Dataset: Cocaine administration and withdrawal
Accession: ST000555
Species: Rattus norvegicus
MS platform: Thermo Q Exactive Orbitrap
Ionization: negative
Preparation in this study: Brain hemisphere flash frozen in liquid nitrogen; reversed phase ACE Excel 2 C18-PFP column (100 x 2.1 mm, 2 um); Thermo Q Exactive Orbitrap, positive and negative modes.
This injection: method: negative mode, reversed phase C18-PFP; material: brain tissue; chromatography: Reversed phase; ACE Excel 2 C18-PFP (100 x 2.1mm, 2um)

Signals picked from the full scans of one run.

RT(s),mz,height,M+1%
100,486.1,7.7e3,-
101,192.1,2.4e4,-
101,164.0,2.1e4,-
101,437.3,7.9e3,-
101,484.3,6.7e3,-
101,933.4,4.3e4,56
101,157.1,3.6e4,-
101,269.1,1.3e4,26
101,242.1,1.2e4,-
101,544.1,1.1e4,40
101,175.1,8.9e3,-
101,955.3,7.2e3,73
102,176.0,4.7e4,12
102,193.1,9.8e3,-
102,475.2,8.9e3,-
102,227.1,3.2e4,16
102,250.2,2.8e4,-
102,400.2,2.5e4,-
102,259.1,2.3e4,19
102,635.3,1.1e4,35
102,129.0,6.2e3,-
103,314.1,5.1e4,21
103,160.0,2.2e4,-
103,739.0,2.1e4,58
103,684.0,1.3e4,35
103,761.3,1.3e4,26
103,467.1,8.1e3,-
104,238.1,2.5e4,-
104,263.1,1.1e4,-
104,239.1,7.3e3,-
104,454.2,7.3e3,-
104,257.1,3.6e4,-
104,256.2,1.3e4,-
104,125.0,1.2e4,-
104,281.2,9.9e3,-
105,258.2,2.0e4,-
105,267.1,1.5e4,-
105,400.1,2.3e4,24
106,383.2,2.0e4,36
106,362.2,9.9e3,38
